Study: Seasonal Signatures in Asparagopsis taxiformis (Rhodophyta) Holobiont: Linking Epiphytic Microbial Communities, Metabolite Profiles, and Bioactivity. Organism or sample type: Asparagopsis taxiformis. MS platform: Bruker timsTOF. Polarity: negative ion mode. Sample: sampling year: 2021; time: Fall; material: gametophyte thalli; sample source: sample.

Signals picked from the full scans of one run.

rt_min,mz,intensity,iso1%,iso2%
7.59,738.926,1.8e3,-,-
7.61,343.192,2.8e3,-,-
7.61,470.755,2.3e3,-,-
7.61,267.233,1.4e3,-,-
7.63,658.522,5.9e3,-,-
7.63,654.526,5.1e3,-,-
7.63,716.441,5.0e3,-,-
7.63,772.427,3.4e3,-,-
7.63,818.373,3.2e3,-,-
7.63,816.375,2.7e3,-,-
7.63,486.687,2.4e3,-,-
7.63,482.689,2.4e3,-,-
7.63,776.422,2.3e3,-,-
7.63,660.521,2.2e3,-,-
7.63,724.433,2.1e3,-,-
7.63,770.429,2.1e3,-,-
7.63,714.442,1.6e3,-,-
7.65,401.150,6.2e3,-,-
7.65,722.435,5.9e3,-,-
7.65,399.151,5.7e3,-,-
7.65,379.168,5.4e3,-,-
7.65,377.170,4.7e3,-,-
7.65,484.688,3.2e3,-,-
7.65,774.424,3.0e3,-,-
7.65,441.142,2.5e3,-,-
7.65,820.371,2.4e3,-,-
7.65,439.144,2.1e3,-,-
7.65,634.518,2.0e3,-,-
7.65,138.875,1.7e3,-,-
7.67,407.221,3.0e3,-,-
7.67,473.193,2.5e3,-,-
7.69,558.604,2.5e3,-,-
7.69,313.239,2.4e3,-,-
7.69,513.185,1.5e3,-,-
7.71,393.264,3.9e3,-,-
7.71,491.337,3.8e3,-,-
7.71,323.186,2.7e3,-,-
7.71,140.938,1.5e3,-,-
7.71,136.878,1.3e3,-,-
7.78,614.611,2.1e3,-,-
7.80,616.610,4.0e3,-,-
7.80,618.608,3.7e3,-,-
7.80,746.955,1.4e3,-,-
7.82,495.021,5.3e3,-,-
7.82,263.166,2.6e3,-,-
7.82,509.112,1.5e3,-,-
7.84,331.231,4.8e3,-,-
7.84,472.912,2.9e3,-,-
7.86,351.218,5.3e3,-,-
7.86,487.130,4.0e3,-,-
7.86,726.530,2.9e3,-,-
7.86,553.102,2.8e3,-,-
7.86,483.114,2.4e3,-,-
7.86,576.990,2.4e3,-,-
7.86,208.908,2.2e3,-,-
7.86,724.531,1.9e3,-,-
7.86,505.084,1.7e3,-,-
7.86,728.527,1.7e3,-,-
7.86,461.133,1.6e3,-,-
7.86,507.080,1.5e3,-,-
7.88,368.844,4.9e3,-,-
7.88,609.014,3.4e3,-,-
7.88,184.864,3.4e3,-,-
7.88,352.849,2.6e3,-,-
7.88,366.846,2.3e3,-,-
7.88,370.842,2.0e3,-,-
7.88,760.917,1.8e3,-,-
7.92,592.666,2.5e3,-,-
7.92,247.170,2.1e3,-,-
7.92,590.667,2.1e3,-,-
7.92,570.871,1.6e3,-,-
7.92,332.727,1.4e3,-,-
7.92,250.753,1.2e3,-,-
7.94,419.280,5.3e3,30,-
7.96,898.364,5.4e3,-,-
7.96,656.605,4.9e3,-,-
7.96,896.365,4.7e3,-,-
7.96,900.360,4.6e3,-,-
7.96,658.604,4.5e3,-,-
7.96,414.683,3.3e3,-,-
7.98,594.563,3.8e3,-,-
7.98,204.913,1.5e3,-,-
7.98,540.661,1.4e3,-,-
8.00,286.740,4.6e3,-,-
8.00,592.566,3.7e3,-,-
8.00,284.741,2.5e3,-,-
8.00,359.263,2.0e3,-,-
8.00,236.756,1.9e3,-,-
8.03,352.849,5.5e3,-,-
8.03,642.510,5.0e3,-,-
8.03,245.213,4.9e3,-,-
8.03,526.680,4.8e3,-,-
8.03,634.517,4.8e3,-,-
8.03,433.332,4.7e3,-,-
8.03,158.845,4.3e3,-,-
8.03,530.677,3.8e3,-,-
8.03,684.502,3.7e3,-,-
8.03,162.841,3.6e3,-,-
8.03,327.127,3.6e3,-,-
8.03,686.498,3.2e3,-,-
8.03,301.218,3.2e3,-,-
8.03,524.683,3.0e3,-,-
8.03,288.738,2.3e3,-,-
8.03,383.175,2.0e3,-,-
8.03,242.749,2.0e3,-,-
8.03,367.161,1.9e3,-,-
8.06,402.765,3.2e3,-,-
8.06,404.763,2.5e3,-,-
8.06,701.595,1.3e3,-,-
8.06,695.523,1.1e3,-,-
8.08,840.825,5.7e3,-,-
8.08,700.515,3.6e3,-,-
8.10,433.122,5.5e3,-,-
8.10,724.433,1.4e3,-,-
8.12,491.323,4.9e3,-,-
8.12,551.344,4.1e3,-,-
8.12,335.223,3.0e3,-,-
8.12,443.301,1.6e3,-,-
8.16,144.996,4.5e3,-,-
8.18,431.689,4.8e3,-,-
8.18,433.686,2.9e3,-,-
8.18,429.691,2.9e3,-,-
8.18,136.878,1.4e3,-,-
8.20,487.188,1.7e3,-,-
8.20,451.207,1.7e3,-,-
8.20,453.205,1.6e3,-,-
8.21,269.285,4.3e3,-,-
8.21,666.059,3.0e3,-,-
8.25,479.305,2.1e3,-,-
8.25,138.875,2.1e3,-,-
8.27,443.142,2.0e3,-,-
8.27,419.283,1.8e3,-,-
8.29,523.052,5.7e3,-,-
8.31,792.422,1.5e3,-,-
8.38,535.171,1.9e3,-,-
8.38,824.865,1.8e3,-,-
8.38,118.927,1.6e3,-,-
8.40,337.238,2.4e3,-,-
8.40,862.839,1.5e3,-,-
8.42,325.276,2.2e3,-,-
8.42,134.973,1.8e3,-,-
8.42,252.752,1.3e3,-,-
8.44,176.144,3.8e3,-,-
8.44,425.281,3.5e3,-,-
8.44,635.280,3.4e3,-,-
8.44,341.270,3.3e3,-,-
8.44,210.888,3.1e3,-,-
8.44,473.327,1.5e3,-,-
8.44,127.002,1.4e3,-,-
8.48,465.313,2.9e3,-,-
8.48,557.496,1.1e3,-,-
8.50,872.852,1.9e3,-,-
8.50,335.141,1.8e3,-,-
8.51,571.513,2.7e3,-,-
8.51,908.827,1.6e3,-,-
8.54,343.268,1.8e3,-,-
8.56,244.828,1.9e3,-,-
8.63,469.238,2.2e3,-,-
8.67,430.250,1.3e3,-,-
8.69,489.269,1.5e3,-,-
8.69,365.220,1.4e3,-,-
8.73,252.752,1.4e3,-,-
8.75,391.289,1.2e3,-,-
8.77,568.855,1.7e3,-,-
8.77,369.281,1.3e3,-,-
8.82,429.247,3.7e3,-,-
8.82,114.934,2.3e3,-,-
8.82,130.944,1.7e3,-,-
8.84,350.307,4.8e3,-,-
8.84,428.338,2.9e3,-,-
8.84,465.224,1.5e3,-,-
8.87,429.338,3.8e3,-,-
8.87,467.232,3.8e3,40,-
8.91,285.263,3.4e3,-,-
8.91,827.589,1.3e3,-,-
8.93,461.153,5.5e3,-,-
8.93,186.926,2.1e3,-,-
8.93,345.247,1.9e3,-,-
8.96,497.130,3.3e3,-,-
8.96,355.322,2.1e3,-,-
8.99,495.317,5.9e3,-,-
8.99,475.148,5.7e3,-,-
8.99,621.403,5.7e3,-,-
8.99,666.239,4.8e3,-,-
8.99,446.241,4.5e3,-,-
8.99,373.202,3.4e3,-,-
8.99,728.945,3.2e3,-,-
8.99,489.189,2.8e3,-,-
8.99,254.249,2.7e3,-,-
8.99,315.188,2.6e3,-,-
8.99,172.958,2.3e3,-,-
8.99,411.169,2.3e3,-,-
8.99,293.249,1.8e3,-,-
8.99,425.185,1.2e3,-,-
9.02,351.220,4.2e3,-,-
9.02,447.237,2.5e3,-,-
9.02,367.162,1.7e3,-,-
9.02,353.215,1.5e3,-,-
9.05,423.027,3.3e3,-,-
9.08,411.258,1.4e3,-,-
9.13,455.316,5.4e3,-,-
9.16,477.358,4.1e3,-,-
9.16,456.271,2.1e3,-,-
9.19,476.276,5.4e3,36,-
9.19,349.236,5.2e3,-,-
9.19,702.330,4.9e3,-,-
9.19,922.557,4.6e3,-,-
9.19,689.521,4.0e3,-,-
9.19,339.207,3.8e3,-,-
9.19,321.241,3.7e3,-,-
9.19,678.277,2.8e3,52,-
9.19,755.640,2.7e3,-,-
9.19,487.192,2.5e3,-,-
9.22,496.282,4.4e3,-,-
9.22,455.272,2.8e3,-,-
9.22,305.003,2.1e3,-,-
9.22,244.828,1.2e3,-,-
9.25,556.301,2.7e3,-,-
9.28,345.016,2.1e3,-,-
9.28,682.628,1.7e3,-,-
9.28,536.295,1.7e3,-,-
9.28,343.268,1.5e3,-,-
9.32,841.603,4.8e3,-,-
9.32,828.592,1.9e3,-,-
9.34,740.641,5.7e3,-,-
9.34,355.249,2.8e3,-,-
9.34,332.295,1.7e3,-,-
9.40,154.948,1.7e3,-,-
9.43,726.625,5.9e3,47,-
9.43,827.588,3.4e3,-,-
9.43,842.607,2.8e3,-,-
9.43,741.644,2.8e3,-,-
9.43,127.002,1.4e3,-,-
9.48,469.287,2.8e3,-,-
9.51,236.106,1.3e3,-,-
9.51,612.330,1.2e3,-,-
9.55,282.281,4.3e3,-,-
9.55,383.175,1.7e3,-,-
9.55,755.567,1.5e3,-,-
9.58,297.280,3.4e3,-,-
9.58,648.249,2.3e3,-,-
9.58,612.272,2.1e3,-,-
9.58,443.141,1.2e3,-,-
9.61,718.596,4.3e3,49,-
9.61,652.287,3.6e3,-,-
9.61,638.270,2.7e3,-,-
9.61,448.243,1.3e3,-,-
9.64,477.358,5.7e3,-,-
9.64,625.560,2.9e3,-,-
9.67,328.286,3.8e3,-,-
9.67,435.297,1.5e3,-,-
9.70,421.281,1.4e3,-,-
9.70,648.311,1.2e3,-,-
9.73,478.356,2.3e3,-,-
9.73,333.243,2.1e3,-,-
9.73,792.547,1.9e3,-,-
9.76,138.940,4.9e3,-,-
9.76,140.938,4.6e3,-,-
9.76,793.542,1.7e3,-,-
9.79,563.248,1.3e3,-,-
9.85,595.385,3.0e3,-,-
9.85,634.278,1.3e3,-,-
9.88,339.328,4.0e3,-,-
9.91,488.257,5.4e3,-,-
9.91,612.273,5.0e3,-,-
9.91,305.003,4.9e3,-,-
9.91,536.295,4.7e3,-,-
9.91,345.016,4.1e3,-,-
9.91,448.244,2.9e3,-,-
9.91,648.248,2.5e3,-,-
9.91,468.251,2.2e3,-,-
9.91,456.270,2.1e3,-,-
9.91,528.270,1.9e3,-,-
9.91,620.297,1.8e3,-,-
9.91,652.287,1.8e3,-,-
9.91,638.272,1.8e3,-,-
9.94,476.339,5.3e3,-,-
9.94,589.469,4.4e3,-,-
9.94,560.279,3.0e3,-,-
9.94,703.301,1.8e3,-,-
9.94,540.273,1.7e3,-,-
9.94,661.438,1.6e3,-,-
9.94,325.010,1.5e3,-,-
9.94,642.522,1.3e3,-,-
9.97,341.223,5.2e3,-,-
9.97,285.127,4.2e3,-,-
9.97,379.252,4.0e3,-,-
9.97,523.349,3.3e3,-,-
9.97,442.266,2.0e3,-,-
9.97,298.283,1.7e3,-,-
9.97,236.916,1.7e3,-,-
10.00,429.340,3.9e3,-,-
10.00,633.287,1.4e3,-,-
10.06,409.405,3.1e3,-,-
10.06,741.644,1.1e3,-,-
10.09,441.263,4.8e3,-,-
10.09,383.317,2.0e3,-,-
10.12,756.636,1.6e3,-,-
10.15,733.433,2.0e3,-,-
10.18,392.312,2.0e3,-,-
10.21,103.004,2.4e3,-,-
10.21,326.270,2.2e3,-,-
10.21,517.285,1.5e3,-,-
10.21,771.442,1.5e3,-,-
10.21,237.098,1.1e3,-,-
10.24,626.272,4.3e3,-,-
10.24,734.309,3.0e3,-,-
10.24,555.267,2.8e3,-,-
10.24,850.505,1.6e3,-,-
10.24,773.441,1.2e3,-,-
10.27,328.286,6.1e3,-,-
10.27,411.170,2.1e3,-,-
10.27,523.343,1.7e3,-,-
10.31,953.596,5.2e3,54,47
10.31,378.296,1.1e3,-,-
10.34,507.369,6.0e3,-,-
10.34,493.354,5.0e3,-,-
10.34,917.620,3.0e3,61,-
10.34,517.353,2.4e3,-,-
10.34,437.436,2.3e3,-,-
10.34,511.399,1.1e3,-,-
10.37,628.524,4.5e3,-,-
10.37,201.056,3.6e3,-,-
10.37,476.338,3.4e3,-,-
10.37,499.343,2.4e3,-,-
10.40,406.279,3.0e3,-,-
10.40,804.501,1.1e3,-,-
10.43,365.265,4.1e3,-,-
10.43,614.508,2.7e3,-,-
10.43,325.311,1.5e3,-,-
10.46,332.297,5.1e3,-,-
10.46,476.276,4.8e3,31,-
10.46,496.282,4.5e3,-,-
10.46,351.203,4.1e3,-,-
10.46,517.289,3.1e3,-,-
10.46,556.302,2.4e3,-,-
10.46,536.295,1.5e3,-,-
10.50,405.037,4.1e3,-,-
10.50,393.374,3.6e3,-,-
10.50,641.307,2.0e3,-,-
10.50,294.180,1.2e3,-,-
10.53,507.369,5.9e3,-,-
10.53,493.353,5.4e3,-,-
10.53,244.828,3.3e3,-,-
10.53,556.267,3.0e3,-,-
10.53,493.390,1.6e3,-,-
10.53,829.571,1.4e3,-,-
10.53,514.361,1.2e3,-,-
10.56,842.607,1.5e3,-,-
10.56,347.298,1.2e3,-,-
10.59,832.323,4.6e3,-,-
10.59,827.587,3.5e3,-,-
10.59,662.328,2.6e3,-,-
10.59,236.106,1.5e3,-,-
10.59,420.153,1.2e3,-,-
10.62,463.343,5.4e3,-,-
10.62,477.359,4.8e3,-,-
10.62,433.263,1.4e3,-,-
10.65,818.308,5.5e3,36,-
10.65,328.286,4.7e3,-,-
10.65,817.559,1.8e3,-,-
10.65,404.327,1.4e3,-,-
10.68,777.551,4.0e3,50,-
10.68,734.308,3.9e3,-,-
10.68,665.489,3.4e3,-,-
10.68,833.327,2.1e3,-,-
10.68,828.590,2.0e3,-,-
10.72,761.543,4.4e3,63,-
10.72,695.427,4.0e3,-,-
10.72,729.435,3.9e3,-,-
10.72,841.603,2.7e3,-,-
10.72,737.495,2.6e3,-,-
10.72,637.505,1.6e3,-,-
10.72,989.642,1.5e3,-,-
10.72,692.580,1.1e3,-,-
10.75,680.597,5.2e3,49,-
10.75,182.989,4.5e3,-,-
10.75,611.489,4.3e3,42,-
10.75,732.293,4.2e3,-,-
10.75,726.259,3.2e3,-,-
10.75,694.611,2.5e3,43,-
10.75,583.473,2.2e3,-,-
10.75,499.343,1.9e3,-,-
10.75,363.185,1.9e3,-,-
10.75,708.248,1.7e3,-,-
10.75,423.421,1.7e3,-,-
10.75,536.383,1.5e3,-,-
10.75,660.287,1.0e3,-,-
10.78,534.302,6.0e3,-,-
10.78,403.325,3.7e3,-,-
10.78,395.389,2.5e3,-,-
10.78,738.506,2.2e3,-,-
10.78,670.566,2.1e3,-,-
10.78,353.342,1.8e3,-,-
10.78,651.520,1.3e3,-,-
10.81,161.100,5.5e3,-,-
10.81,625.505,4.3e3,51,-
10.81,481.304,2.6e3,-,-
10.81,739.501,1.7e3,-,-
10.84,769.546,5.0e3,46,-
